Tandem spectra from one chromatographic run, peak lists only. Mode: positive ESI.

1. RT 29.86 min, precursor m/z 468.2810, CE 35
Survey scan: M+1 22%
M/Z	rel. int. (%)
173.075	2
270.155	100
450.401	7
458.935	6

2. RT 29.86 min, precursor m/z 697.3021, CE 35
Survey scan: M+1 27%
M/Z	rel. int. (%)
336.122	23
421.219	24
447.115	30
449.233	32
465.241	69
550.382	33
560.369	20
578.216	100
584.275	25
679.379	90

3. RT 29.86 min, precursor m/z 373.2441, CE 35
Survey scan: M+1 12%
M/Z	rel. int. (%)
130.023	11
147.033	100
213.081	8
223.179	20
227.106	16
241.174	8
260.176	6
355.201	17
356.173	7
364.044	19

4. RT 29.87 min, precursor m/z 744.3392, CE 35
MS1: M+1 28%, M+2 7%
M/Z	rel. int. (%)
358.254	100
369.260	16
486.317	15
500.303	29
551.213	27
579.207	93
597.350	56
598.389	19
687.595	14
726.442	68

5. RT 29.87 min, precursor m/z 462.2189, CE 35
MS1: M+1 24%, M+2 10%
M/Z	rel. int. (%)
260.188	11
263.191	8
303.134	12
313.175	9
315.205	8
331.057	100
426.168	15
443.375	16
444.269	69
445.278	6

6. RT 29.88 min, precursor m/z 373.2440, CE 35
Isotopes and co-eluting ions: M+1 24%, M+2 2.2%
M/Z	rel. int. (%)
130.054	12
146.979	100
212.979	7
223.063	17
226.966	11
241.027	5
260.182	4
355.196	16
356.199	7
363.899	15

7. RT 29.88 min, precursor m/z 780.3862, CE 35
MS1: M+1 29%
M/Z	rel. int. (%)
243.172	6
332.255	2
419.308	6
437.249	100
536.214	4
553.424	3
657.481	3
675.439	10
744.419	9
762.366	41

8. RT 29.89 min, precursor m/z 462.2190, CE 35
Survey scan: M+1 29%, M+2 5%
M/Z	rel. int. (%)
158.889	7
260.080	9
263.119	8
303.156	8
313.186	10
315.110	6
331.145	100
426.216	15
443.261	8
444.208	72

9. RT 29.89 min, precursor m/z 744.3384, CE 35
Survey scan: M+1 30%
M/Z	rel. int. (%)
340.201	23
358.272	100
486.297	22
500.244	20
551.142	31
579.262	88
597.283	57
598.260	19
726.404	90
727.411	29

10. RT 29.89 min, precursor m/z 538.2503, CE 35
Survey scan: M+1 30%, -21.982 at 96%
M/Z	rel. int. (%)
199.098	7
217.079	98
296.256	8
357.122	7
380.188	77
419.187	26
519.514	21
520.277	100
528.610	14
529.645	8

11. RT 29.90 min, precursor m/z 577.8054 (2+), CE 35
M/Z	rel. int. (%)
213.026	3
471.913	7
568.846	3
814.464	100
815.524	19
880.515	3
942.540	34
943.575	8
1008.624	9
1009.571	3

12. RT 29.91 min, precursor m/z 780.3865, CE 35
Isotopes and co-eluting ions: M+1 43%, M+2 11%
M/Z	rel. int. (%)
225.082	3
243.122	3
332.282	3
419.368	5
437.256	100
536.448	4
675.411	11
721.038	2
744.486	9
762.452	32

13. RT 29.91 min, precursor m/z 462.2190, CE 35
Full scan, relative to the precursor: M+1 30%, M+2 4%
M/Z	rel. int. (%)
159.013	10
260.025	9
263.124	9
303.221	13
313.038	12
315.146	9
331.043	100
426.244	17
444.192	93
445.191	7

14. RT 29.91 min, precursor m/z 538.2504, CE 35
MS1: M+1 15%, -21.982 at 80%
M/Z	rel. int. (%)
217.174	91
310.148	6
380.302	75
419.271	24
502.348	13
519.474	29
520.310	100
521.543	7
528.673	13
529.714	11

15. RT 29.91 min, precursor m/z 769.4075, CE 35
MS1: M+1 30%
M/Z	rel. int. (%)
557.474	51
558.380	100
559.370	67
652.358	1
665.431	2
666.472	3
752.494	1
753.445	3
754.438	1

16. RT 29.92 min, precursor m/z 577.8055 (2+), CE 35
M/Z	rel. int. (%)
213.163	3
341.294	4
472.015	8
569.015	4
814.460	100
815.468	22
942.508	33
943.632	8
1008.591	9
1009.749	3

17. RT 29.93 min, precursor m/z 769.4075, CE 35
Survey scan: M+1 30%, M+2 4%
M/Z	rel. int. (%)
557.356	100
558.305	41
664.451	2
665.494	1
751.523	1

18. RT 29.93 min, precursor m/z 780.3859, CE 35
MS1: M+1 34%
M/Z	rel. int. (%)
243.047	3
332.207	5
419.320	7
437.276	100
536.350	4
657.388	3
675.349	8
721.119	5
744.375	11
762.404	44

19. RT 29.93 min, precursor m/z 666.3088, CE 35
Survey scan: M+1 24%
M/Z	rel. int. (%)
364.091	14
435.184	14
463.113	43
466.207	10
520.208	46
529.309	8
538.313	79
547.342	32
630.398	23
648.297	100

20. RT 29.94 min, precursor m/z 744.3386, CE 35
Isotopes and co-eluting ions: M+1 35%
M/Z	rel. int. (%)
358.227	87
500.218	40
551.224	21
579.334	76
597.337	47
598.367	36
687.538	27
725.593	16
726.371	100
727.635	20

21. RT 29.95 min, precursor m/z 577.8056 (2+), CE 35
M/Z	rel. int. (%)
213.010	3
341.279	3
471.815	6
568.627	3
796.550	4
814.452	100
815.515	19
942.520	31
943.640	6
1008.657	9

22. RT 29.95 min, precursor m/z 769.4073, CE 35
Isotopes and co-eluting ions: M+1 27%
M/Z	rel. int. (%)
557.397	100
558.303	28
664.360	2
665.484	1

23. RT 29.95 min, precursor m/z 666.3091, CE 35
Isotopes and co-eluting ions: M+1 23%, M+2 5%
M/Z	rel. int. (%)
364.189	18
435.180	22
463.155	75
466.432	19
520.315	70
538.346	82
547.400	42
630.363	23
647.686	15
648.351	100

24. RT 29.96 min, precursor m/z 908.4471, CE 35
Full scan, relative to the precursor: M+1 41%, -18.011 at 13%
M/Z	rel. int. (%)
332.277	4
419.274	7
437.288	100
472.248	3
536.456	8
765.557	3
803.464	19
872.402	9
889.702	4
890.479	40

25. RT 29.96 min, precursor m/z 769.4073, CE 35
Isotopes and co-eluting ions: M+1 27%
M/Z	rel. int. (%)
537.211	1
557.470	35
558.421	85
559.358	100
652.254	1
666.513	4
752.936	1
753.565	3
754.475	2
762.491	2

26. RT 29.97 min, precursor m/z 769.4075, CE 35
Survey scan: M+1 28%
M/Z	rel. int. (%)
557.371	100
558.323	28
664.437	1

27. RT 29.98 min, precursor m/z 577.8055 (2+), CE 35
M/Z	rel. int. (%)
213.097	4
341.262	4
472.037	8
569.050	5
814.479	100
815.463	35
942.511	29
943.541	12
1008.586	9
1009.563	4

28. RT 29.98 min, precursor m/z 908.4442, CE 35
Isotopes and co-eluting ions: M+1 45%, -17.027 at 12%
M/Z	rel. int. (%)
419.333	8
437.276	100
472.206	3
536.391	7
765.445	3
803.498	19
872.525	8
889.849	4
890.491	37
891.416	3

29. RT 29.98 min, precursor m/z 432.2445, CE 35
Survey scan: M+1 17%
M/Z	rel. int. (%)
201.112	23
214.122	15
219.133	25
295.215	11
313.176	60
327.194	100
413.125	18
414.318	77
415.489	14
423.333	15

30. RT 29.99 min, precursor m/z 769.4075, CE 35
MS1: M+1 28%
M/Z	rel. int. (%)
429.482	2
541.461	1
557.414	39
558.354	100
559.410	93
665.549	2
666.475	4
752.375	1
753.345	4
754.452	2

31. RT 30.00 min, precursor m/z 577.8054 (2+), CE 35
M/Z	rel. int. (%)
341.292	5
472.012	7
560.251	3
814.436	100
815.468	33
816.500	3
942.513	27
943.518	9
1008.490	9
1009.550	6

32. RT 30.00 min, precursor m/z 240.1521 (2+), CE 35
M/Z	rel. int. (%)
86.016	2
199.093	27
227.014	100
235.195	23
253.192	99
366.236	14
379.366	4

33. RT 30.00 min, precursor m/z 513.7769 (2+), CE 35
M/Z	rel. int. (%)
212.962	9
329.286	16
341.355	6
496.225	5
504.656	6
686.403	100
687.492	10
814.477	77
815.511	12
880.531	9

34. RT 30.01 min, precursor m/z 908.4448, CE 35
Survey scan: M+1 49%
M/Z	rel. int. (%)
332.205	3
419.287	6
437.260	100
472.200	5
536.368	6
765.467	4
803.483	20
872.434	9
889.820	6
890.485	40

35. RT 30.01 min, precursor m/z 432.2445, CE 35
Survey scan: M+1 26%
M/Z	rel. int. (%)
201.065	18
213.956	21
218.965	32
313.205	44
327.220	100
413.398	29
414.266	66
415.290	16
419.967	21
422.731	36

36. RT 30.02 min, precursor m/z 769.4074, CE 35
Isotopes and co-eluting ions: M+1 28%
M/Z	rel. int. (%)
557.331	100
664.399	2

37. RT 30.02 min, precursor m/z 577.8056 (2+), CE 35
M/Z	rel. int. (%)
472.058	10
559.254	6
568.974	7
814.449	100
815.450	37
816.485	7
942.546	37
943.558	15
1008.515	8
1009.575	8

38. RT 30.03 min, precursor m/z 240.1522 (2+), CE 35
M/Z	rel. int. (%)
199.154	21
227.055	94
231.067	1
235.218	23
253.163	100
366.392	9
379.302	2

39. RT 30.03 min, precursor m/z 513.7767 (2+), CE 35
M/Z	rel. int. (%)
185.016	4
213.050	10
329.203	13
341.294	5
504.626	5
686.377	100
687.450	12
814.490	82
815.511	11
880.665	9

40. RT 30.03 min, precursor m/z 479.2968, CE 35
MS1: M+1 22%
M/Z	rel. int. (%)
156.072	3
235.178	59
253.105	100
324.163	1
366.429	1
461.277	11
469.970	2

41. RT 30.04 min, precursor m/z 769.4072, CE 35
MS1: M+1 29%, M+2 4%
M/Z	rel. int. (%)
557.366	100
664.456	2

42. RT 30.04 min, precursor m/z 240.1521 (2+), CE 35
M/Z	rel. int. (%)
86.035	1
199.095	21
227.058	87
231.262	1
235.135	20
253.099	100
366.295	8
379.308	2

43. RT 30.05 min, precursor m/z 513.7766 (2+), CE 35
M/Z	rel. int. (%)
185.108	5
213.029	9
329.203	12
341.198	5
505.135	10
686.357	100
687.401	14
814.459	82
815.507	12
880.428	10

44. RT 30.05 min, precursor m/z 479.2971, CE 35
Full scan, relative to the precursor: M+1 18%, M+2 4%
M/Z	rel. int. (%)
156.048	2
207.080	1
235.210	50
253.117	100
324.169	2
461.253	9
462.319	1
466.830	2
469.820	2
470.743	1

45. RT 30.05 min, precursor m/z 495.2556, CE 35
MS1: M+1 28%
M/Z	rel. int. (%)
235.108	9
346.360	3
358.218	3
477.347	100
486.143	2

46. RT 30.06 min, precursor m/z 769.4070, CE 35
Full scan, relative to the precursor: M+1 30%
M/Z	rel. int. (%)
557.351	100
664.404	2

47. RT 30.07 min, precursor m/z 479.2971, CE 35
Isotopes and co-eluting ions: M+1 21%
M/Z	rel. int. (%)
156.137	2
165.995	1
227.063	1
235.168	52
253.086	100
461.293	12
466.982	3

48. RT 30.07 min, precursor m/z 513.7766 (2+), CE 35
M/Z	rel. int. (%)
185.006	4
213.048	11
329.220	6
341.276	7
504.709	6
686.383	100
687.414	30
814.452	75
815.486	26
880.553	7

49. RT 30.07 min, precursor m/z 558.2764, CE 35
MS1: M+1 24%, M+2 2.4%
M/Z	rel. int. (%)
227.062	3
374.204	100
375.172	17
411.177	3
412.301	1
540.327	2
541.432	2

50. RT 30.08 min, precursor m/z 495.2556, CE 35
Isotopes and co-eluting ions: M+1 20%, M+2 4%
M/Z	rel. int. (%)
235.109	9
346.287	3
358.322	3
477.376	100
486.043	2

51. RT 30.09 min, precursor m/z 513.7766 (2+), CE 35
M/Z	rel. int. (%)
213.044	9
329.235	5
341.250	7
505.038	8
686.376	100
687.397	31
814.472	70
815.479	24
880.535	9
881.575	3

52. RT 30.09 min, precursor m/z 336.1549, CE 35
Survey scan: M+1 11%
M/Z	rel. int. (%)
115.984	100
193.094	9
207.174	9
221.094	65
246.261	18
279.133	27
309.751	15
320.805	10
327.075	39
327.744	33

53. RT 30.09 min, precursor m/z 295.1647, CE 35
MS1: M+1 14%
M/Z	rel. int. (%)
86.047	14
165.035	2
182.081	100
220.217	2
249.229	10
271.833	3
276.205	6
277.099	45
278.088	11
285.917	8

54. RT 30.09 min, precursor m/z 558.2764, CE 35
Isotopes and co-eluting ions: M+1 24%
M/Z	rel. int. (%)
227.107	3
374.196	100
375.188	16
411.162	3
540.328	3
541.379	1
549.521	1

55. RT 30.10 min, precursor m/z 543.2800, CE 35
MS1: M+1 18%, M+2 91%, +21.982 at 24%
M/Z	rel. int. (%)
244.155	21
245.199	100
299.274	19
343.267	4
358.296	5
524.403	4
525.299	9
526.341	3
533.808	8
534.444	4

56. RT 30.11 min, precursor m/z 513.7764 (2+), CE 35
M/Z	rel. int. (%)
185.044	4
213.113	7
329.246	5
341.222	7
504.940	11
686.374	100
687.437	27
814.489	69
815.496	23
880.495	8

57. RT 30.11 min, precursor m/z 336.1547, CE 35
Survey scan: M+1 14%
M/Z	rel. int. (%)
115.999	100
220.992	40
262.274	9
269.170	5
279.810	10
288.256	5
319.278	5
324.284	6
326.723	13
327.681	8

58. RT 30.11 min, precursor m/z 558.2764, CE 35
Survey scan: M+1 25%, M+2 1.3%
M/Z	rel. int. (%)
227.138	3
374.213	100
375.218	18
411.165	3
540.370	3
541.411	2

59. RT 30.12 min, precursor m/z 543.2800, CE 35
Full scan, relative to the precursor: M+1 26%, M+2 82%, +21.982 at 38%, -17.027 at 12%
M/Z	rel. int. (%)
244.125	18
245.127	100
299.195	17
343.349	2
358.228	5
524.384	3
525.339	7
526.264	4
533.692	8
534.438	2

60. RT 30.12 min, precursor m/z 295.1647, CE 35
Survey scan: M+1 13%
M/Z	rel. int. (%)
86.000	18
136.028	1
148.008	2
182.074	100
249.081	13
272.044	1
276.238	12
277.134	36
278.206	13
288.342	2

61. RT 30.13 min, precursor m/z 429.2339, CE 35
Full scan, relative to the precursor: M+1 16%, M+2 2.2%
M/Z	rel. int. (%)
245.134	100
411.231	1
420.483	2

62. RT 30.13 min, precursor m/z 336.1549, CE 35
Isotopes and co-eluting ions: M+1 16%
M/Z	rel. int. (%)
116.027	76
253.286	23
288.244	52
292.198	37
301.315	31
310.844	30
315.003	24
318.200	25
327.194	100
329.222	42

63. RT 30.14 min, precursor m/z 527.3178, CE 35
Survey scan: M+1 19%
M/Z	rel. int. (%)
187.162	3
213.032	11
297.250	9
298.033	5
315.268	25
341.163	100
509.427	7
510.461	3
517.672	7
518.335	3

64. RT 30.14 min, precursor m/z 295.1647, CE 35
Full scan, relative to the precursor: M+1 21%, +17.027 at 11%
M/Z	rel. int. (%)
85.920	14
165.018	5
182.022	100
249.187	12
266.767	3
276.091	9
277.146	31
278.137	14
285.875	17
286.737	4

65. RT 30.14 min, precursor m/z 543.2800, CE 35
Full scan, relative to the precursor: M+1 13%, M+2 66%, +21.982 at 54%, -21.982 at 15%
M/Z	rel. int. (%)
230.263	3
244.133	19
245.132	100
299.286	16
343.188	3
358.279	4
524.535	6
525.329	12
533.710	5
534.438	4

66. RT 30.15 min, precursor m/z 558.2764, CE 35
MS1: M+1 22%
M/Z	rel. int. (%)
227.131	4
374.221	100
411.211	3
539.482	2
540.353	3

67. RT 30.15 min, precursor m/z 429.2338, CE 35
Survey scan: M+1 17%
M/Z	rel. int. (%)
245.090	100
411.344	1

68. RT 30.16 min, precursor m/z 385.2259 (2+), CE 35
M/Z	rel. int. (%)
185.069	10
213.040	22
376.196	11
526.828	6
535.290	3
539.437	4
557.369	100
558.388	5
664.428	5
670.486	3

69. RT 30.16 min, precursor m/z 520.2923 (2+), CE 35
M/Z	rel. int. (%)
227.079	11
328.254	23
356.833	18
407.328	76
413.283	11
502.248	11
511.352	100
511.995	9
712.437	66
813.489	31

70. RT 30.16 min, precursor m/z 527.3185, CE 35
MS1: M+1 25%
M/Z	rel. int. (%)
185.146	3
187.134	3
213.104	12
297.247	11
298.152	6
315.219	20
341.170	100
509.116	9
510.136	3
517.740	7

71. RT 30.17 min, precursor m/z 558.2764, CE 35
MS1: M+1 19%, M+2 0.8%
M/Z	rel. int. (%)
227.092	3
374.208	100
411.297	3
539.386	2
540.334	3

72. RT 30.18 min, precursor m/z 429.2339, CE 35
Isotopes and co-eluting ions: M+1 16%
M/Z	rel. int. (%)
245.200	100
411.362	2
419.401	1
420.045	2

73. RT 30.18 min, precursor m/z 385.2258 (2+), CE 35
M/Z	rel. int. (%)
185.014	10
212.975	19
376.447	12
526.863	4
535.421	4
539.347	5
557.361	100
558.365	4
664.465	6
670.358	3

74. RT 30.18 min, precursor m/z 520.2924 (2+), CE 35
M/Z	rel. int. (%)
227.071	10
328.189	21
356.809	17
407.317	83
502.230	10
511.228	100
511.982	10
712.405	69
796.555	9
813.440	35

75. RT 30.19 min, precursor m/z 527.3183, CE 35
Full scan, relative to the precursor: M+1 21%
M/Z	rel. int. (%)
185.105	3
213.082	12
256.057	3
297.189	7
298.145	5
315.128	21
341.171	100
508.712	3
509.419	4
517.980	6

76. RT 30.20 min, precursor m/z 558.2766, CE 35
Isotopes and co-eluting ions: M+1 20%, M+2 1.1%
M/Z	rel. int. (%)
227.079	3
374.186	100
411.134	3
539.467	3
540.371	4

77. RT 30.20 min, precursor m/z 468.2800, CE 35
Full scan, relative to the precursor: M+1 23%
M/Z	rel. int. (%)
173.082	2
270.133	100
296.013	1
365.281	2
365.933	2
449.788	1
450.501	2
456.371	2
458.732	3
459.867	1

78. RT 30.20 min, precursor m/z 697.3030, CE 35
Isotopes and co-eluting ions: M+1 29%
M/Z	rel. int. (%)
336.182	22
447.128	22
449.270	20
465.127	45
550.259	35
560.321	24
578.282	87
584.337	24
661.266	22
679.291	100

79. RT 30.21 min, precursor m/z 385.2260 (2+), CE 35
M/Z	rel. int. (%)
185.134	10
213.021	23
376.209	9
429.375	4
526.925	5
539.364	4
557.379	100
558.326	5
664.457	5
670.471	5

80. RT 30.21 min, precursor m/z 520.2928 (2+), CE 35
M/Z	rel. int. (%)
328.224	27
356.773	20
407.339	76
413.416	10
502.421	9
510.603	31
511.398	100
712.419	67
796.562	10
813.475	33

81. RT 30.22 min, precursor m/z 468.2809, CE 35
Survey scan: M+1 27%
M/Z	rel. int. (%)
172.999	2
270.176	100
365.115	2
365.744	1
450.218	3
458.907	5
460.077	1

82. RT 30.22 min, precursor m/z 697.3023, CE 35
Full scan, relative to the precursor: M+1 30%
M/Z	rel. int. (%)
336.108	23
421.263	22
447.166	24
449.155	24
465.184	50
550.305	36
560.343	22
578.232	86
584.228	18
679.387	100

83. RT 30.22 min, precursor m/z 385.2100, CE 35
M/Z	rel. int. (%)
185.107	54
213.066	100
217.105	3
235.116	3
309.970	3
318.746	6
332.739	7
345.886	2
376.183	44
376.858	5

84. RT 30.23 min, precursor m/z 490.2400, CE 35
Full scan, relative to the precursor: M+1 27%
M/Z	rel. int. (%)
227.079	5
241.181	11
269.251	18
286.170	38
287.219	11
304.189	41
454.283	14
471.316	9
472.338	20
473.308	100

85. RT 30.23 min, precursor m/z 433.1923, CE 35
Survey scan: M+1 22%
M/Z	rel. int. (%)
247.136	13
284.165	14
302.162	17
327.255	15
368.454	6
369.207	26
387.096	4
397.164	57
415.143	100
423.940	14

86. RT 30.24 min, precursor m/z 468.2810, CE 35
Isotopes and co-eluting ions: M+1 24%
M/Z	rel. int. (%)
173.058	3
270.232	100
365.174	2
365.869	2
450.026	2
458.752	5
459.690	3

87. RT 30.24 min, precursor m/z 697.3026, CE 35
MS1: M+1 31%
M/Z	rel. int. (%)
336.150	23
447.161	28
449.260	26
465.247	64
550.374	46
560.196	27
578.375	94
584.366	22
661.338	21
679.343	100

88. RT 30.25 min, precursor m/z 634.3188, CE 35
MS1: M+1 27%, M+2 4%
M/Z	rel. int. (%)
244.134	100
340.241	9
341.236	9
358.262	56
391.211	16
471.010	4
488.298	9
532.276	20
616.358	15
617.401	33

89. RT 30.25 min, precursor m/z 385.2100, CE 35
M/Z	rel. int. (%)
185.073	45
213.041	100
214.039	3
235.098	4
270.254	3
310.015	2
318.898	3
323.396	2
376.261	37
378.344	3

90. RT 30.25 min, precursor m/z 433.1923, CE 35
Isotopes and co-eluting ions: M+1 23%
M/Z	rel. int. (%)
247.085	16
284.096	14
302.150	17
327.202	7
369.144	33
387.352	4
397.123	54
415.139	100
420.852	2
424.478	4

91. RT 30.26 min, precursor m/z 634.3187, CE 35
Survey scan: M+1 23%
M/Z	rel. int. (%)
244.103	100
324.226	6
340.305	14
341.165	11
358.180	60
391.177	18
488.269	11
532.277	27
616.533	17
617.449	29

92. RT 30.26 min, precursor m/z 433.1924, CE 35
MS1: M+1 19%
M/Z	rel. int. (%)
247.153	21
284.057	16
302.078	19
327.096	3
351.225	2
369.210	32
387.213	5
397.124	54
415.107	100
424.132	2

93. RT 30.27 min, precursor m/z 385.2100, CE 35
M/Z	rel. int. (%)
129.105	3
185.065	54
199.108	4
213.012	100
214.130	2
217.034	2
235.207	5
318.942	5
376.212	52
377.023	3

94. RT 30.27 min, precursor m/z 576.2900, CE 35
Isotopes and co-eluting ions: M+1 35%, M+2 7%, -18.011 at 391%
M/Z	rel. int. (%)
216.955	14
332.210	22
342.168	18
349.165	7
350.202	24
443.211	61
469.444	11
557.342	19
558.300	100
567.645	16

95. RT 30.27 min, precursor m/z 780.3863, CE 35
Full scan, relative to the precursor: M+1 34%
M/Z	rel. int. (%)
243.093	6
419.239	5
437.277	100
438.279	27
536.317	4
675.345	9
744.370	6
745.396	5
762.428	29
763.376	19

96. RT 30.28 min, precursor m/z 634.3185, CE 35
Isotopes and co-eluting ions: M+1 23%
M/Z	rel. int. (%)
244.115	100
324.262	6
340.239	9
341.179	11
358.194	52
391.234	16
488.283	12
532.283	26
616.241	10
617.380	37

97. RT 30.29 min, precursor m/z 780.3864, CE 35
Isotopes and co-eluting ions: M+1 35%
M/Z	rel. int. (%)
225.160	3
243.169	3
332.280	3
419.380	6
437.262	100
536.392	3
675.420	8
720.902	3
744.367	10
762.428	32

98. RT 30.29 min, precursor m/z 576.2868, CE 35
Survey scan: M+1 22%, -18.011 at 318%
M/Z	rel. int. (%)
216.977	17
332.234	20
342.305	16
350.172	25
425.149	7
443.241	67
469.404	11
557.484	23
558.345	100
567.609	11

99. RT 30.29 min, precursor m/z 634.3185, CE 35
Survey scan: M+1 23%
M/Z	rel. int. (%)
244.119	100
245.230	19
341.208	12
358.179	52
359.162	15
391.193	11
532.212	14
533.215	9
617.330	33
618.289	17

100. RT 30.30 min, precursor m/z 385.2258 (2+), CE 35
M/Z	rel. int. (%)
185.067	10
213.040	24
376.397	15
429.336	3
535.310	2
539.465	4
557.386	100
558.365	23
664.378	6
670.415	3

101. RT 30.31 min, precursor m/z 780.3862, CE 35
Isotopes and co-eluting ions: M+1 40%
M/Z	rel. int. (%)
225.140	2
243.116	4
332.229	3
419.389	6
437.265	100
536.280	3
637.326	2
675.428	11
744.463	9
762.484	33

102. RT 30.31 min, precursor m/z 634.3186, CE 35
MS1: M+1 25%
M/Z	rel. int. (%)
244.148	100
245.164	25
341.212	12
358.184	49
359.302	18
391.208	12
532.188	13
533.334	11
617.365	27
618.335	27

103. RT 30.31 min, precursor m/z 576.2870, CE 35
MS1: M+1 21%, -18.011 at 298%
M/Z	rel. int. (%)
217.064	16
227.029	6
332.217	22
342.232	17
350.156	20
443.221	66
469.323	6
557.399	16
558.312	100
567.316	9

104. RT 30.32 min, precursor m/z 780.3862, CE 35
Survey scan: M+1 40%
M/Z	rel. int. (%)
419.217	7
437.257	100
438.319	43
675.348	7
676.473	5
721.200	4
744.420	6
745.414	6
762.385	20
763.398	25

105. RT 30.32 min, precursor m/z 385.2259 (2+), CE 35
M/Z	rel. int. (%)
185.101	13
213.017	24
376.371	14
429.310	3
535.277	3
539.320	4
557.357	100
558.348	23
664.372	9
670.415	4

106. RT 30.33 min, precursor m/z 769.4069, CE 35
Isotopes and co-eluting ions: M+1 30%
M/Z	rel. int. (%)
429.301	2
557.366	100
558.348	19
664.421	2

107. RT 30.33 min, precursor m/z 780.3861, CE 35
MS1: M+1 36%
M/Z	rel. int. (%)
225.148	2
243.118	3
419.376	6
437.332	100
536.338	3
657.489	3
675.421	10
720.994	3
744.448	9
762.375	34

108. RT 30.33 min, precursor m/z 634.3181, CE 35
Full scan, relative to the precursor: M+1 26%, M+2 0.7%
M/Z	rel. int. (%)
244.107	100
245.152	20
341.149	16
358.191	53
359.203	16
391.151	14
532.201	11
533.243	12
617.327	26
618.383	20

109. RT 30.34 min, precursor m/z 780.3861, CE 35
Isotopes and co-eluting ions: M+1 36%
M/Z	rel. int. (%)
243.144	5
419.234	5
437.281	100
438.264	34
675.312	8
676.391	5
744.410	5
745.423	6
762.410	27
763.400	20

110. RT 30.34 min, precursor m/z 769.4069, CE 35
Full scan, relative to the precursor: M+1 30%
M/Z	rel. int. (%)
429.262	2
430.275	2
555.307	3
557.383	36
558.336	85
559.339	100
571.368	3
666.544	4
752.762	2
753.523	2

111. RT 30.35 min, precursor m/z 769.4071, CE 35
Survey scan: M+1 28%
M/Z	rel. int. (%)
429.284	2
557.327	100
558.303	37
664.457	2

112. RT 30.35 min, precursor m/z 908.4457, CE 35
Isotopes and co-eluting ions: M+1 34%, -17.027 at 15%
M/Z	rel. int. (%)
332.227	4
419.339	8
437.245	100
472.375	4
536.311	4
765.504	4
785.385	3
803.398	18
872.609	6
890.453	36

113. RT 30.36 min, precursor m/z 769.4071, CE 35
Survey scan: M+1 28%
M/Z	rel. int. (%)
430.272	2
541.474	1
555.312	3
557.383	25
558.366	67
559.431	100
571.391	4
666.422	3
753.403	4
754.320	2

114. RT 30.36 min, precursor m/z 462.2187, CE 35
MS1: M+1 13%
M/Z	rel. int. (%)
175.010	8
260.180	8
303.227	8
313.171	13
316.187	7
331.156	100
334.249	17
426.208	20
443.471	9
444.249	80

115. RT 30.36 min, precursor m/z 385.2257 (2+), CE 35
M/Z	rel. int. (%)
185.053	10
213.018	30
376.230	16
376.838	4
429.317	3
535.302	6
539.323	6
557.379	100
558.349	17
664.399	11

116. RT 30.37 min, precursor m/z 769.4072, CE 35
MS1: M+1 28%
M/Z	rel. int. (%)
429.390	1
557.362	100
558.312	23
664.396	2

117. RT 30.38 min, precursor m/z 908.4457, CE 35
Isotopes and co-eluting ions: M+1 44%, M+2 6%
M/Z	rel. int. (%)
332.291	4
419.344	7
437.274	100
472.230	4
536.348	5
765.439	4
803.541	18
872.541	7
889.844	4
890.472	36

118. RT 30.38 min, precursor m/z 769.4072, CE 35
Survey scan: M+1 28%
M/Z	rel. int. (%)
429.301	1
430.341	2
555.345	3
557.486	31
558.330	64
559.354	100
571.439	1
666.392	2
753.340	6
754.476	2

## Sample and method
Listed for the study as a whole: food metagenome, blank sample
MS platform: LTQ-FT (Thermo Fisher Scientific)
Sample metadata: organism: food metagenome; food: Natto
Study: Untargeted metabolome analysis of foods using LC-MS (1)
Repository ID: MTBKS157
